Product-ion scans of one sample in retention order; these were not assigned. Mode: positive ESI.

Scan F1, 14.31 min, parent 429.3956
| m/z | rel. int. |
|---|---|
| 227.144 | 3 |
| 241.140 | 4 |
| 257.150 | 5 |
| 267.217 | 4 |
| 283.192 | 11 |
| 285.185 | 4 |
| 287.172 | 10 |
| 311.208 | 3 |
| 315.214 | 8 |
| 365.303 | 5 |
| 366.289 | 6 |
| 367.244 | 4 |
| 375.349 | 8 |
| 381.273 | 3 |
| 383.313 | 31 |
| 384.187 | 5 |
| 393.291 | 56 |
| 394.286 | 13 |
| 409.272 | 6 |
| 410.289 | 10 |
| 411.288 | 100 |
| 412.290 | 24 |

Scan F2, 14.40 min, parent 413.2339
| m/z | rel. int. |
|---|---|
| 170.909 | 5 |
| 188.977 | 13 |
| 190.053 | 3 |
| 196.084 | 3 |
| 211.041 | 3 |
| 241.996 | 3 |
| 269.110 | 4 |
| 283.178 | 3 |
| 297.116 | 4 |
| 301.099 | 100 |
| 302.156 | 9 |
| 324.374 | 5 |
| 327.202 | 3 |
| 337.334 | 3 |
| 341.218 | 6 |
| 350.272 | 3 |
| 365.355 | 5 |
| 383.240 | 7 |
| 393.266 | 16 |
| 394.329 | 10 |
| 395.312 | 11 |
| 402.741 | 4 |

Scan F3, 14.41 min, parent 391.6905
| m/z | rel. int. |
|---|---|
| 113.106 | 8 |
| 148.990 | 100 |
| 149.984 | 8 |
| 155.053 | 3 |
| 167.030 | 24 |
| 169.110 | 3 |
| 217.991 | 2 |
| 260.042 | 3 |
| 260.325 | 4 |
| 262.165 | 3 |
| 267.160 | 4 |
| 268.091 | 8 |
| 279.073 | 37 |
| 280.018 | 3 |
| 309.169 | 3 |
| 323.319 | 4 |
| 333.241 | 2 |
| 375.266 | 10 |

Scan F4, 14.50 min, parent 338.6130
| m/z | rel. int. |
|---|---|
| 111.109 | 7 |
| 121.115 | 6 |
| 123.138 | 4 |
| 135.154 | 11 |
| 137.118 | 6 |
| 139.146 | 4 |
| 149.141 | 13 |
| 153.125 | 4 |
| 163.124 | 10 |
| 165.107 | 4 |
| 177.154 | 8 |
| 184.118 | 4 |
| 191.189 | 7 |
| 198.188 | 5 |
| 205.164 | 5 |
| 226.251 | 4 |
| 254.210 | 5 |
| 282.256 | 4 |
| 303.276 | 86 |
| 304.264 | 19 |
| 321.266 | 100 |
| 322.293 | 16 |

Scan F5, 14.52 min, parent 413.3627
| m/z | rel. int. |
|---|---|
| 135.061 | 9 |
| 170.996 | 13 |
| 188.969 | 17 |
| 195.080 | 11 |
| 239.220 | 9 |
| 255.171 | 9 |
| 267.248 | 37 |
| 268.185 | 22 |
| 269.144 | 17 |
| 270.155 | 12 |
| 283.254 | 9 |
| 285.129 | 23 |
| 287.193 | 14 |
| 301.099 | 70 |
| 302.072 | 11 |
| 341.246 | 16 |
| 353.278 | 14 |
| 375.268 | 12 |
| 383.263 | 12 |
| 393.259 | 100 |
| 394.269 | 50 |
| 395.389 | 22 |

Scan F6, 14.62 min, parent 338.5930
| m/z | rel. int. |
|---|---|
| 111.102 | 4 |
| 123.092 | 5 |
| 135.110 | 7 |
| 137.098 | 5 |
| 149.115 | 15 |
| 163.125 | 12 |
| 170.096 | 5 |
| 177.090 | 8 |
| 191.175 | 7 |
| 212.173 | 6 |
| 219.187 | 10 |
| 233.226 | 5 |
| 237.165 | 7 |
| 240.185 | 9 |
| 247.228 | 6 |
| 254.143 | 4 |
| 282.296 | 7 |
| 296.263 | 5 |
| 303.294 | 98 |
| 304.313 | 16 |
| 321.310 | 100 |
| 322.287 | 17 |

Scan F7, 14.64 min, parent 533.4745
| m/z | rel. int. |
|---|---|
| 195.027 | 7 |
| 219.066 | 6 |
| 221.105 | 66 |
| 222.124 | 10 |
| 251.056 | 7 |
| 277.144 | 100 |
| 278.185 | 10 |
| 279.129 | 6 |
| 349.142 | 11 |
| 406.202 | 9 |
| 465.287 | 7 |
| 475.361 | 6 |
| 489.284 | 11 |
| 498.285 | 8 |
| 504.366 | 14 |
| 513.372 | 17 |
| 514.323 | 16 |
| 515.246 | 15 |
| 516.327 | 9 |
| 522.284 | 7 |
| 529.261 | 6 |
| 531.338 | 78 |

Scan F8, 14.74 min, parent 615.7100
| m/z | rel. int. |
|---|---|
| 195.034 | 25 |
| 263.090 | 2 |
| 303.214 | 3 |
| 333.278 | 3 |
| 335.203 | 100 |
| 336.237 | 15 |
| 415.233 | 2 |
| 597.372 | 3 |
| 598.415 | 2 |
| 599.369 | 2 |

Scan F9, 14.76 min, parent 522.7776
| m/z | rel. int. |
|---|---|
| 168.209 | 4 |
| 268.298 | 6 |
| 270.295 | 92 |
| 271.254 | 10 |
| 283.254 | 4 |
| 293.303 | 3 |
| 296.329 | 8 |
| 298.357 | 100 |
| 339.178 | 4 |
| 345.022 | 5 |
| 370.205 | 4 |
| 423.298 | 3 |
| 444.482 | 3 |
| 448.272 | 3 |
| 451.033 | 4 |
| 461.308 | 4 |
| 466.272 | 4 |
| 481.358 | 4 |
| 487.241 | 3 |
| 503.276 | 7 |
| 505.360 | 3 |
| 506.512 | 6 |

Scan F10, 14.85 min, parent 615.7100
| m/z | rel. int. |
|---|---|
| 195.048 | 23 |
| 237.175 | 9 |
| 245.162 | 10 |
| 263.195 | 21 |
| 277.131 | 5 |
| 321.156 | 4 |
| 333.265 | 19 |
| 334.215 | 7 |
| 335.213 | 100 |
| 336.172 | 17 |
| 396.141 | 9 |
| 415.201 | 11 |
| 527.376 | 6 |
| 557.413 | 31 |
| 558.399 | 21 |
| 577.299 | 5 |
| 595.345 | 5 |
| 596.424 | 11 |
| 597.310 | 9 |
| 598.752 | 5 |
| 599.279 | 10 |
| 599.422 | 7 |

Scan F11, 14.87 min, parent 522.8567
| m/z | rel. int. |
|---|---|
| 231.161 | 11 |
| 268.238 | 15 |
| 270.304 | 100 |
| 271.291 | 35 |
| 283.065 | 38 |
| 296.279 | 61 |
| 300.206 | 11 |
| 370.280 | 34 |
| 399.246 | 15 |
| 409.191 | 12 |
| 412.314 | 12 |
| 450.403 | 14 |
| 462.183 | 11 |
| 475.350 | 13 |
| 478.343 | 14 |
| 479.441 | 11 |
| 485.241 | 10 |
| 503.233 | 21 |
| 503.388 | 10 |
| 504.313 | 32 |
| 505.355 | 76 |
| 506.342 | 33 |

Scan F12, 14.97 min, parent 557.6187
| m/z | rel. int. |
|---|---|
| 189.178 | 41 |
| 214.147 | 29 |
| 237.069 | 31 |
| 239.242 | 36 |
| 298.296 | 33 |
| 305.175 | 31 |
| 361.274 | 30 |
| 371.123 | 95 |
| 377.150 | 36 |
| 431.146 | 100 |
| 431.262 | 39 |
| 447.215 | 34 |
| 455.343 | 44 |
| 492.428 | 36 |
| 497.163 | 32 |
| 498.256 | 44 |
| 509.398 | 36 |
| 517.115 | 56 |
| 538.353 | 53 |
| 539.253 | 37 |
| 540.497 | 49 |
| 555.429 | 96 |

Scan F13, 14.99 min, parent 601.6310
| m/z | rel. int. |
|---|---|
| 287.194 | 26 |
| 324.068 | 31 |
| 387.147 | 27 |
| 389.270 | 27 |
| 391.276 | 32 |
| 431.366 | 29 |
| 442.303 | 58 |
| 449.238 | 28 |
| 457.362 | 30 |
| 475.163 | 100 |
| 513.373 | 27 |
| 515.230 | 61 |
| 516.249 | 32 |
| 534.367 | 35 |
| 556.282 | 27 |
| 557.231 | 39 |
| 559.242 | 25 |
| 561.332 | 29 |
| 582.405 | 53 |
| 583.516 | 97 |
| 585.339 | 57 |
| 591.335 | 26 |

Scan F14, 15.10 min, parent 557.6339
| m/z | rel. int. |
|---|---|
| 260.136 | 21 |
| 265.264 | 44 |
| 287.116 | 21 |
| 303.088 | 33 |
| 353.225 | 26 |
| 359.210 | 20 |
| 371.181 | 100 |
| 372.183 | 20 |
| 385.314 | 35 |
| 412.383 | 21 |
| 431.095 | 21 |
| 432.202 | 24 |
| 433.242 | 23 |
| 439.300 | 20 |
| 447.340 | 21 |
| 456.181 | 20 |
| 496.427 | 33 |
| 513.355 | 47 |
| 538.411 | 56 |
| 539.264 | 48 |
| 540.386 | 42 |
| 541.336 | 45 |

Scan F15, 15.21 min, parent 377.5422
| m/z | rel. int. |
|---|---|
| 129.081 | 9 |
| 131.105 | 7 |
| 142.097 | 15 |
| 157.086 | 62 |
| 158.120 | 7 |
| 159.104 | 100 |
| 160.130 | 16 |
| 171.102 | 93 |
| 172.093 | 14 |
| 183.075 | 12 |
| 185.169 | 16 |
| 197.110 | 43 |
| 198.096 | 6 |
| 199.094 | 10 |
| 209.126 | 7 |
| 211.086 | 12 |
| 223.123 | 7 |
| 225.146 | 6 |
| 251.150 | 27 |
| 252.240 | 6 |
| 253.156 | 34 |
| 254.192 | 12 |

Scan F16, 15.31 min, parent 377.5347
| m/z | rel. int. |
|---|---|
| 157.100 | 71 |
| 159.112 | 100 |
| 160.067 | 13 |
| 171.087 | 98 |
| 172.005 | 14 |
| 183.078 | 25 |
| 195.138 | 17 |
| 197.075 | 48 |
| 199.078 | 18 |
| 211.089 | 24 |
| 223.121 | 14 |
| 237.113 | 15 |
| 249.110 | 15 |
| 250.141 | 17 |
| 251.136 | 65 |
| 252.199 | 25 |
| 253.190 | 62 |
| 254.181 | 17 |
| 265.150 | 16 |
| 293.178 | 52 |
| 294.169 | 13 |
| 307.200 | 22 |

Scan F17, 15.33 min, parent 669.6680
| m/z | rel. int. |
|---|---|
| 210.142 | 6 |
| 333.174 | 100 |
| 334.219 | 21 |
| 335.180 | 6 |
| 387.218 | 4 |
| 389.213 | 56 |
| 390.251 | 5 |
| 391.248 | 7 |
| 445.228 | 16 |
| 531.275 | 10 |
| 557.298 | 11 |
| 558.293 | 4 |
| 569.478 | 5 |
| 608.409 | 6 |
| 609.529 | 5 |
| 631.498 | 4 |
| 633.360 | 5 |
| 649.465 | 3 |
| 650.394 | 4 |
| 651.408 | 10 |
| 653.419 | 8 |
| 667.575 | 9 |

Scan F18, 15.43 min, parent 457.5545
| m/z | rel. int. |
|---|---|
| 135.116 | 2 |
| 233.033 | 41 |
| 234.045 | 10 |
| 261.105 | 9 |
| 314.334 | 3 |
| 320.103 | 6 |
| 335.129 | 3 |
| 337.334 | 3 |
| 342.178 | 2 |
| 344.386 | 2 |
| 344.662 | 2 |
| 345.193 | 100 |
| 346.117 | 8 |
| 346.344 | 3 |
| 398.361 | 7 |
| 401.241 | 3 |
| 411.254 | 3 |
| 421.151 | 5 |
| 424.337 | 3 |
| 440.328 | 3 |
| 441.253 | 3 |

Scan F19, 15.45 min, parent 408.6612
| m/z | rel. int. |
|---|---|
| 135.092 | 19 |
| 195.031 | 60 |
| 226.155 | 28 |
| 239.056 | 24 |
| 257.151 | 19 |
| 263.026 | 20 |
| 268.181 | 33 |
| 270.117 | 36 |
| 296.149 | 86 |
| 337.255 | 22 |
| 338.193 | 28 |
| 350.263 | 49 |
| 351.234 | 38 |
| 357.284 | 33 |
| 363.239 | 67 |
| 364.278 | 29 |
| 366.253 | 37 |
| 367.254 | 25 |
| 380.243 | 21 |
| 389.250 | 37 |
| 390.284 | 31 |
| 391.239 | 100 |

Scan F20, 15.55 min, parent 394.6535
| m/z | rel. int. |
|---|---|
| 134.098 | 100 |
| 135.071 | 12 |
| 149.020 | 2 |
| 282.116 | 7 |
| 283.159 | 2 |
| 308.176 | 6 |
| 322.210 | 23 |
| 323.225 | 36 |
| 324.185 | 5 |

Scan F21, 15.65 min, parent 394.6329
| m/z | rel. int. |
|---|---|
| 134.123 | 100 |
| 135.114 | 10 |
| 199.082 | 4 |
| 211.097 | 4 |
| 213.087 | 2 |
| 227.167 | 2 |
| 241.200 | 2 |
| 251.129 | 2 |
| 252.163 | 5 |
| 267.143 | 7 |
| 268.126 | 37 |
| 269.146 | 10 |
| 270.166 | 5 |
| 282.186 | 6 |
| 283.180 | 2 |
| 308.201 | 5 |
| 309.206 | 6 |
| 322.245 | 28 |
| 323.238 | 40 |
| 324.212 | 5 |
| 335.254 | 4 |
| 337.188 | 3 |

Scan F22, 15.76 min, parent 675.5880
| m/z | rel. int. |
|---|---|
| 218.104 | 10 |
| 250.111 | 8 |
| 263.045 | 11 |
| 335.176 | 37 |
| 336.165 | 100 |
| 337.109 | 21 |
| 350.179 | 76 |
| 351.161 | 15 |
| 354.262 | 16 |
| 368.218 | 7 |
| 391.210 | 27 |
| 419.197 | 23 |
| 449.209 | 18 |
| 463.241 | 20 |
| 464.246 | 10 |
| 541.304 | 17 |
| 549.294 | 33 |
| 550.293 | 6 |
| 563.299 | 83 |
| 564.266 | 18 |
| 587.309 | 8 |
| 615.242 | 8 |

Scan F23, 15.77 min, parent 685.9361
| m/z | rel. int. |
|---|---|
| 214.176 | 15 |
| 373.209 | 11 |
| 405.259 | 12 |
| 431.224 | 12 |
| 489.209 | 22 |
| 515.254 | 30 |
| 534.241 | 17 |
| 544.147 | 14 |
| 549.211 | 13 |
| 552.553 | 12 |
| 613.374 | 12 |
| 615.480 | 48 |
| 616.382 | 20 |
| 617.413 | 21 |
| 629.284 | 22 |
| 640.379 | 100 |
| 641.316 | 22 |
| 656.022 | 16 |
| 668.376 | 16 |
| 669.272 | 24 |
| 673.747 | 19 |
| 680.879 | 18 |

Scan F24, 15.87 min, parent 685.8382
| m/z | rel. int. |
|---|---|
| 196.116 | 24 |
| 198.053 | 26 |
| 214.108 | 38 |
| 358.772 | 30 |
| 419.149 | 18 |
| 431.289 | 87 |
| 440.366 | 19 |
| 465.428 | 40 |
| 489.427 | 54 |
| 513.178 | 23 |
| 515.315 | 73 |
| 526.928 | 28 |
| 615.291 | 18 |
| 616.380 | 42 |
| 625.334 | 24 |
| 635.615 | 28 |
| 640.237 | 100 |
| 640.362 | 33 |
| 641.423 | 81 |
| 647.428 | 16 |
| 668.366 | 28 |
| 669.365 | 46 |

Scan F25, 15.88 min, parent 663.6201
| m/z | rel. int. |
|---|---|
| 218.094 | 4 |
| 336.172 | 11 |
| 449.234 | 6 |
| 495.256 | 18 |
| 496.273 | 20 |
| 497.295 | 3 |
| 549.305 | 21 |
| 550.293 | 5 |
| 551.296 | 93 |
| 552.322 | 38 |
| 553.204 | 3 |
| 607.339 | 100 |
| 608.290 | 24 |

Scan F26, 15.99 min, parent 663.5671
| m/z | rel. int. |
|---|---|
| 218.054 | 5 |
| 236.050 | 3 |
| 336.148 | 71 |
| 337.156 | 15 |
| 354.176 | 11 |
| 405.263 | 3 |
| 449.230 | 25 |
| 450.243 | 12 |
| 489.360 | 7 |
| 495.262 | 27 |
| 496.239 | 23 |
| 543.275 | 3 |
| 549.258 | 88 |
| 550.305 | 23 |
| 551.266 | 100 |
| 552.313 | 37 |
| 562.333 | 2 |
| 564.304 | 4 |
| 607.380 | 86 |
| 608.296 | 26 |
| 629.559 | 2 |
| 645.387 | 3 |

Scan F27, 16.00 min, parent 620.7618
| m/z | rel. int. |
|---|---|
| 262.140 | 9 |
| 264.296 | 17 |
| 292.185 | 9 |
| 322.236 | 55 |
| 323.231 | 9 |
| 348.252 | 8 |
| 401.227 | 6 |
| 402.296 | 11 |
| 440.396 | 7 |
| 442.333 | 8 |
| 443.498 | 6 |
| 492.681 | 10 |
| 499.317 | 8 |
| 500.447 | 17 |
| 560.436 | 28 |
| 561.530 | 13 |
| 574.393 | 6 |
| 575.291 | 8 |
| 601.359 | 8 |
| 602.399 | 100 |
| 603.482 | 55 |
| 611.397 | 7 |

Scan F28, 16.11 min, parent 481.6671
| m/z | rel. int. |
|---|---|
| 325.189 | 16 |
| 326.266 | 2 |
| 355.192 | 100 |
| 356.179 | 21 |
| 453.307 | 4 |

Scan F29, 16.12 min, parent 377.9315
| m/z | rel. int. |
|---|---|
| 143.083 | 16 |
| 155.103 | 17 |
| 157.074 | 50 |
| 159.117 | 60 |
| 171.103 | 100 |
| 183.048 | 22 |
| 185.117 | 32 |
| 197.092 | 32 |
| 209.108 | 20 |
| 211.087 | 20 |
| 213.080 | 28 |
| 225.188 | 21 |
| 239.201 | 16 |
| 251.169 | 32 |
| 253.171 | 86 |
| 254.105 | 16 |
| 283.180 | 23 |
| 293.182 | 82 |
| 294.152 | 25 |
| 295.172 | 29 |
| 297.283 | 22 |
| 309.201 | 21 |

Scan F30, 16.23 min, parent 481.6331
| m/z | rel. int. |
|---|---|
| 177.069 | 2 |
| 210.129 | 7 |
| 226.182 | 3 |
| 239.107 | 10 |
| 240.138 | 3 |
| 283.136 | 25 |
| 284.120 | 3 |
| 296.305 | 5 |
| 325.238 | 16 |
| 326.239 | 3 |
| 339.147 | 2 |
| 353.330 | 2 |
| 355.194 | 100 |
| 356.153 | 18 |
| 357.157 | 3 |
| 407.320 | 7 |
| 453.273 | 12 |
| 454.334 | 3 |
| 462.438 | 3 |
| 463.321 | 7 |
| 464.450 | 3 |
| 465.208 | 9 |

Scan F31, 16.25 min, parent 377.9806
| m/z | rel. int. |
|---|---|
| 157.092 | 63 |
| 159.094 | 64 |
| 171.097 | 58 |
| 183.027 | 20 |
| 185.094 | 22 |
| 195.080 | 22 |
| 197.073 | 35 |
| 199.076 | 15 |
| 209.082 | 14 |
| 211.103 | 15 |
| 250.186 | 19 |
| 251.114 | 46 |
| 252.152 | 22 |
| 253.129 | 64 |
| 269.236 | 13 |
| 283.180 | 21 |
| 293.198 | 100 |
| 295.115 | 16 |
| 306.177 | 12 |
| 307.193 | 30 |
| 309.208 | 16 |
| 358.209 | 12 |

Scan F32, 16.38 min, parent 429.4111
| m/z | rel. int. |
|---|---|
| 146.084 | 10 |
| 165.015 | 28 |
| 201.116 | 11 |
| 245.177 | 13 |
| 261.060 | 21 |
| 283.262 | 11 |
| 287.179 | 15 |
| 301.106 | 11 |
| 308.209 | 13 |
| 309.206 | 13 |
| 311.306 | 47 |
| 312.338 | 13 |
| 327.286 | 10 |
| 367.216 | 11 |
| 383.248 | 14 |
| 388.175 | 13 |
| 391.282 | 10 |
| 392.325 | 29 |
| 393.337 | 12 |
| 409.255 | 87 |
| 410.321 | 100 |
| 411.279 | 89 |

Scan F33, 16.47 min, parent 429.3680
| m/z | rel. int. |
|---|---|
| 209.116 | 15 |
| 213.063 | 14 |
| 244.239 | 17 |
| 261.113 | 47 |
| 267.053 | 28 |
| 309.265 | 32 |
| 311.289 | 61 |
| 315.125 | 20 |
| 345.188 | 14 |
| 383.290 | 31 |
| 384.273 | 14 |
| 392.022 | 13 |
| 392.269 | 44 |
| 395.254 | 17 |
| 399.303 | 13 |
| 400.195 | 15 |
| 401.384 | 18 |
| 409.229 | 100 |
| 410.247 | 76 |
| 411.280 | 46 |
| 412.330 | 18 |
| 427.223 | 15 |

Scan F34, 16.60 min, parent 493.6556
| m/z | rel. int. |
|---|---|
| 269.098 | 16 |
| 270.082 | 2 |
| 381.232 | 100 |
| 382.235 | 21 |
| 383.241 | 2 |

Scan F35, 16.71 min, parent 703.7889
| m/z | rel. int. |
|---|---|
| 263.064 | 46 |
| 284.976 | 6 |
| 409.116 | 7 |
| 412.210 | 10 |
| 419.126 | 100 |
| 420.117 | 35 |
| 445.334 | 6 |
| 477.252 | 9 |
| 525.185 | 11 |
| 532.210 | 7 |
| 566.714 | 14 |
| 569.301 | 96 |
| 570.415 | 37 |
| 577.303 | 23 |
| 588.242 | 7 |
| 635.392 | 22 |
| 636.397 | 25 |
| 677.803 | 7 |
| 681.334 | 7 |
| 684.460 | 8 |
| 685.450 | 7 |
| 694.491 | 6 |

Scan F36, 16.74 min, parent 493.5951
| m/z | rel. int. |
|---|---|
| 269.099 | 9 |
| 270.070 | 3 |
| 270.324 | 3 |
| 287.062 | 4 |
| 295.190 | 2 |
| 354.226 | 3 |
| 358.085 | 3 |
| 365.148 | 5 |
| 369.187 | 2 |
| 380.316 | 4 |
| 381.259 | 100 |
| 382.285 | 19 |
| 383.184 | 3 |
| 434.530 | 6 |
| 449.334 | 4 |
| 461.371 | 34 |
| 462.285 | 10 |
| 466.202 | 2 |
| 475.397 | 6 |
| 477.225 | 6 |
| 479.359 | 6 |
| 480.401 | 3 |

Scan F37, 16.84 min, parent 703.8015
| m/z | rel. int. |
|---|---|
| 232.058 | 30 |
| 263.033 | 36 |
| 265.142 | 16 |
| 313.181 | 15 |
| 339.299 | 34 |
| 350.140 | 97 |
| 388.170 | 14 |
| 419.133 | 53 |
| 477.330 | 17 |
| 545.813 | 19 |
| 569.368 | 100 |
| 570.376 | 17 |
| 571.256 | 32 |
| 577.264 | 86 |
| 578.297 | 16 |
| 651.303 | 14 |
| 658.371 | 18 |
| 672.539 | 14 |
| 683.500 | 15 |
| 684.497 | 33 |
| 685.179 | 17 |
| 701.529 | 24 |

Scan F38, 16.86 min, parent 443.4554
| m/z | rel. int. |
|---|---|
| 143.178 | 10 |
| 173.018 | 15 |
| 189.043 | 7 |
| 227.897 | 6 |
| 229.101 | 7 |
| 241.054 | 8 |
| 259.126 | 20 |
| 261.100 | 100 |
| 262.132 | 11 |
| 270.991 | 10 |
| 273.144 | 11 |
| 316.085 | 7 |
| 359.114 | 9 |
| 397.203 | 8 |
| 398.207 | 11 |
| 403.234 | 7 |
| 423.248 | 19 |
| 424.288 | 27 |
| 425.405 | 35 |
| 426.403 | 17 |
| 427.137 | 10 |
| 441.311 | 7 |

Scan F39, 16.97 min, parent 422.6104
| m/z | rel. int. |
|---|---|
| 134.098 | 13 |
| 148.096 | 12 |
| 162.112 | 2 |
| 195.061 | 4 |
| 238.157 | 2 |
| 296.219 | 3 |
| 322.234 | 13 |
| 336.266 | 100 |
| 337.242 | 30 |
| 338.279 | 3 |
| 350.234 | 9 |
| 351.320 | 6 |
| 364.286 | 3 |
| 377.226 | 2 |

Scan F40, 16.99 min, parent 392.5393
| m/z | rel. int. |
|---|---|
| 296.316 | 13 |
| 315.198 | 100 |
| 315.682 | 25 |
| 316.180 | 3 |
| 334.100 | 9 |
| 335.091 | 4 |
| 336.176 | 5 |
| 348.224 | 4 |
| 383.266 | 29 |
| 383.764 | 6 |

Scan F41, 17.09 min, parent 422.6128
| m/z | rel. int. |
|---|---|
| 134.059 | 10 |
| 148.119 | 14 |
| 195.096 | 7 |
| 239.043 | 3 |
| 296.186 | 3 |
| 322.307 | 7 |
| 323.296 | 5 |
| 336.240 | 100 |
| 337.238 | 32 |
| 338.348 | 3 |
| 350.280 | 14 |
| 351.204 | 6 |
| 365.283 | 3 |
| 377.167 | 4 |
| 406.267 | 2 |

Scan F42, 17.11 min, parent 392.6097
| m/z | rel. int. |
|---|---|
| 134.073 | 6 |
| 149.027 | 7 |
| 195.079 | 3 |
| 279.141 | 2 |
| 296.331 | 11 |
| 315.186 | 100 |
| 315.677 | 28 |
| 316.167 | 3 |
| 322.185 | 6 |
| 323.198 | 3 |
| 334.151 | 10 |
| 335.059 | 3 |
| 336.190 | 4 |
| 348.258 | 5 |
| 383.272 | 35 |
| 383.780 | 12 |

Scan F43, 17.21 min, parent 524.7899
| m/z | rel. int. |
|---|---|
| 166.150 | 23 |
| 184.124 | 16 |
| 226.149 | 100 |
| 227.141 | 10 |
| 264.261 | 54 |
| 265.237 | 24 |
| 266.220 | 5 |
| 282.248 | 5 |
| 324.274 | 17 |
| 327.166 | 12 |
| 384.274 | 34 |
| 385.211 | 8 |
| 386.315 | 20 |
| 387.404 | 11 |
| 404.406 | 40 |
| 446.378 | 30 |
| 447.373 | 15 |
| 464.444 | 68 |
| 465.338 | 15 |
| 506.384 | 74 |
| 507.444 | 33 |
| 508.379 | 6 |

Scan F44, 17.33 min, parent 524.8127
| m/z | rel. int. |
|---|---|
| 166.158 | 24 |
| 184.196 | 26 |
| 226.107 | 100 |
| 227.121 | 15 |
| 264.299 | 46 |
| 265.189 | 15 |
| 283.106 | 27 |
| 324.228 | 20 |
| 325.349 | 10 |
| 327.142 | 27 |
| 384.291 | 49 |
| 385.330 | 18 |
| 386.465 | 36 |
| 404.331 | 46 |
| 405.428 | 18 |
| 446.368 | 45 |
| 447.444 | 24 |
| 463.295 | 8 |
| 464.377 | 90 |
| 465.371 | 37 |
| 506.386 | 86 |
| 507.390 | 37 |

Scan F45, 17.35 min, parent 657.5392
| m/z | rel. int. |
|---|---|
| 309.157 | 8 |
| 317.173 | 21 |
| 319.197 | 100 |
| 320.202 | 11 |
| 321.168 | 7 |
| 321.359 | 8 |
| 375.208 | 67 |
| 376.231 | 15 |
| 377.324 | 7 |
| 401.161 | 7 |
| 404.215 | 10 |
| 459.173 | 10 |
| 543.332 | 8 |
| 590.397 | 7 |
| 597.315 | 6 |
| 614.460 | 8 |
| 616.468 | 7 |
| 638.461 | 11 |
| 639.428 | 8 |
| 640.319 | 94 |
| 641.278 | 27 |
| 655.431 | 8 |

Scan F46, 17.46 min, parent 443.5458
| m/z | rel. int. |
|---|---|
| 226.914 | 16 |
| 261.081 | 100 |
| 262.101 | 6 |
| 306.747 | 31 |
| 308.055 | 5 |
| 308.825 | 18 |
| 311.260 | 8 |
| 327.123 | 7 |
| 355.196 | 6 |
| 376.147 | 6 |
| 397.313 | 8 |
| 412.367 | 6 |
| 413.175 | 5 |
| 414.116 | 6 |
| 423.120 | 6 |
| 424.275 | 26 |
| 425.289 | 23 |
| 426.309 | 7 |
| 427.329 | 22 |
| 428.303 | 10 |
| 432.773 | 10 |
| 441.293 | 15 |

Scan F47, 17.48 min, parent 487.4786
| m/z | rel. int. |
|---|---|
| 217.034 | 10 |
| 290.147 | 6 |
| 305.099 | 100 |
| 315.147 | 5 |
| 333.241 | 11 |
| 351.209 | 6 |
| 371.187 | 8 |
| 375.139 | 6 |
| 380.210 | 37 |
| 381.143 | 9 |
| 389.992 | 6 |
| 415.203 | 9 |
| 418.135 | 18 |
| 428.438 | 6 |
| 431.313 | 5 |
| 441.178 | 8 |
| 442.378 | 8 |
| 444.314 | 8 |
| 468.226 | 7 |
| 471.147 | 6 |
| 472.273 | 7 |
| 485.384 | 7 |

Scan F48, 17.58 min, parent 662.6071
| m/z | rel. int. |
|---|---|
| 218.074 | 14 |
| 219.109 | 4 |
| 236.042 | 6 |
| 336.155 | 78 |
| 337.129 | 13 |
| 338.216 | 3 |
| 354.162 | 5 |
| 405.227 | 3 |
| 449.237 | 20 |
| 450.200 | 6 |
| 489.352 | 5 |
| 490.322 | 2 |
| 495.200 | 2 |
| 549.257 | 100 |
| 550.266 | 20 |
| 551.286 | 7 |

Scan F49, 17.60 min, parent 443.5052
| m/z | rel. int. |
|---|---|
| 133.044 | 9 |
| 204.114 | 10 |
| 226.865 | 11 |
| 256.227 | 7 |
| 261.099 | 100 |
| 283.140 | 11 |
| 304.147 | 8 |
| 306.832 | 53 |
| 308.774 | 13 |
| 357.125 | 7 |
| 369.419 | 10 |
| 383.054 | 8 |
| 399.275 | 13 |
| 400.210 | 8 |
| 407.202 | 9 |
| 423.227 | 28 |
| 424.306 | 69 |
| 425.316 | 52 |
| 426.143 | 8 |
| 426.393 | 11 |
| 427.264 | 24 |
| 441.395 | 14 |

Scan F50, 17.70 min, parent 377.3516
| m/z | rel. int. |
|---|---|
| 157.062 | 10 |
| 183.071 | 15 |
| 197.074 | 14 |
| 209.126 | 9 |
| 213.129 | 8 |
| 223.125 | 8 |
| 225.143 | 8 |
| 227.203 | 14 |
| 249.165 | 8 |
| 251.181 | 41 |
| 252.150 | 11 |
| 253.188 | 29 |
| 269.195 | 11 |
| 279.269 | 8 |
| 283.237 | 19 |
| 293.179 | 100 |
| 294.207 | 22 |
| 297.208 | 9 |
| 307.233 | 20 |
| 321.220 | 9 |
| 335.230 | 11 |
| 357.208 | 7 |

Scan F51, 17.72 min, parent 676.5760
| m/z | rel. int. |
|---|---|
| 218.104 | 9 |
| 232.163 | 8 |
| 236.072 | 9 |
| 336.164 | 97 |
| 337.151 | 14 |
| 350.151 | 52 |
| 351.091 | 7 |
| 354.147 | 13 |
| 368.214 | 5 |
| 449.249 | 15 |
| 463.216 | 28 |
| 464.295 | 8 |
| 549.285 | 48 |
| 550.274 | 10 |
| 563.259 | 100 |
| 564.251 | 19 |
| 587.323 | 6 |
| 588.432 | 6 |
| 631.336 | 8 |
| 656.374 | 24 |
| 657.467 | 23 |
| 658.467 | 16 |

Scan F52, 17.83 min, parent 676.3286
| m/z | rel. int. |
|---|---|
| 218.073 | 11 |
| 250.012 | 8 |
| 336.141 | 83 |
| 337.116 | 15 |
| 350.193 | 41 |
| 354.178 | 8 |
| 449.285 | 15 |
| 463.252 | 33 |
| 464.250 | 7 |
| 546.480 | 9 |
| 549.259 | 32 |
| 563.251 | 100 |
| 564.351 | 9 |
| 575.493 | 8 |
| 587.414 | 28 |
| 588.379 | 21 |
| 608.544 | 7 |
| 631.386 | 10 |
| 656.370 | 27 |
| 657.435 | 46 |
| 658.297 | 12 |
| 659.505 | 10 |

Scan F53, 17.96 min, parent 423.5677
| m/z | rel. int. |
|---|---|
| 149.132 | 48 |
| 161.154 | 30 |
| 184.169 | 27 |
| 189.118 | 31 |
| 191.243 | 74 |
| 195.049 | 34 |
| 203.161 | 40 |
| 205.123 | 96 |
| 217.147 | 92 |
| 218.011 | 27 |
| 231.140 | 100 |
| 245.147 | 61 |
| 257.148 | 38 |
| 259.175 | 31 |
| 280.078 | 36 |
| 285.198 | 63 |
| 299.233 | 53 |
| 337.097 | 37 |
| 339.172 | 62 |
| 373.667 | 33 |
| 406.240 | 51 |
| 407.301 | 44 |

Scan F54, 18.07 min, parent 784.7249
| m/z | rel. int. |
|---|---|
| 499.241 | 24 |
| 502.330 | 33 |
| 520.397 | 33 |
| 529.431 | 27 |
| 601.490 | 25 |
| 613.312 | 33 |
| 620.177 | 31 |
| 635.272 | 29 |
| 680.213 | 30 |
| 705.459 | 35 |
| 708.428 | 26 |
| 718.025 | 33 |
| 723.744 | 29 |
| 729.507 | 30 |
| 735.202 | 30 |
| 739.260 | 26 |
| 759.493 | 25 |
| 765.578 | 100 |
| 766.379 | 37 |
| 766.590 | 29 |
| 767.703 | 68 |
| 774.667 | 30 |

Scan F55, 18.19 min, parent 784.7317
| m/z | rel. int. |
|---|---|
| 502.253 | 100 |
| 503.216 | 35 |
| 522.339 | 48 |
| 529.339 | 64 |
| 596.043 | 29 |
| 600.453 | 57 |
| 621.177 | 45 |
| 640.386 | 59 |
| 670.148 | 45 |
| 688.397 | 30 |
| 696.647 | 38 |
| 738.753 | 34 |
| 747.676 | 51 |
| 748.495 | 28 |
| 753.772 | 28 |
| 760.845 | 85 |
| 762.303 | 44 |
| 764.426 | 38 |
| 765.638 | 78 |
| 766.485 | 35 |
| 767.440 | 49 |
| 773.298 | 37 |

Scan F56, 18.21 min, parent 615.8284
| m/z | rel. int. |
|---|---|
| 247.226 | 9 |
| 261.103 | 7 |
| 275.164 | 6 |
| 283.261 | 9 |
| 317.179 | 6 |
| 337.294 | 16 |
| 362.397 | 6 |
| 379.275 | 6 |
| 427.379 | 9 |
| 477.495 | 9 |
| 505.483 | 16 |
| 517.404 | 6 |
| 523.426 | 25 |
| 524.411 | 7 |
| 531.339 | 9 |
| 541.492 | 19 |
| 542.516 | 7 |
| 559.391 | 17 |
| 596.427 | 8 |
| 597.434 | 100 |
| 598.422 | 46 |
| 599.078 | 6 |

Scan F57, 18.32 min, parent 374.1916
| m/z | rel. int. |
|---|---|
| 144.079 | 6 |
| 170.057 | 5 |
| 175.124 | 19 |
| 177.159 | 6 |
| 184.083 | 5 |
| 200.031 | 4 |
| 205.084 | 3 |
| 249.117 | 3 |
| 262.086 | 4 |
| 344.179 | 3 |
| 346.235 | 27 |
| 347.184 | 5 |
| 356.196 | 100 |
| 357.117 | 10 |

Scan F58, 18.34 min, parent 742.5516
| m/z | rel. int. |
|---|---|
| 599.589 | 18 |
| 600.577 | 8 |
| 601.508 | 100 |
| 602.471 | 43 |

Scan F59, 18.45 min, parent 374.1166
| m/z | rel. int. |
|---|---|
| 144.016 | 4 |
| 170.047 | 7 |
| 173.120 | 3 |
| 175.136 | 12 |
| 177.116 | 5 |
| 184.021 | 6 |
| 187.118 | 3 |
| 187.977 | 2 |
| 200.074 | 9 |
| 205.147 | 3 |
| 213.061 | 5 |
| 229.066 | 3 |
| 231.102 | 3 |
| 249.092 | 3 |
| 302.141 | 3 |
| 335.096 | 3 |
| 344.228 | 3 |
| 346.215 | 35 |
| 347.203 | 4 |
| 354.107 | 3 |
| 356.176 | 100 |
| 357.168 | 10 |

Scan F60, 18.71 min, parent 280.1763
| m/z | rel. int. |
|---|---|
| 120.038 | 4 |
| 123.050 | 4 |
| 147.983 | 11 |
| 148.963 | 5 |
| 150.015 | 5 |
| 153.016 | 5 |
| 164.099 | 4 |
| 180.015 | 100 |
| 181.040 | 6 |
| 182.059 | 8 |
| 225.067 | 5 |
| 247.996 | 8 |
| 249.178 | 4 |
| 258.009 | 4 |
| 258.864 | 4 |
| 262.097 | 4 |
| 264.936 | 8 |
| 275.960 | 13 |
| 276.712 | 12 |
| 277.015 | 8 |
| 277.755 | 6 |
| 278.009 | 5 |

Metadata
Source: Fungi
MS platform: amaZon X
Preparation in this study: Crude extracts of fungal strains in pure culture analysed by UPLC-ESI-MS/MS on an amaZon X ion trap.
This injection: method: UPLC-ESI-MS/MS, amaZon X; material: crude extract of pure fungal culture; setting: root endosphere isolate
Project: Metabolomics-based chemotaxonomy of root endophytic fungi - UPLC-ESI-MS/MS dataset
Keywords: Endophytes, Fungi
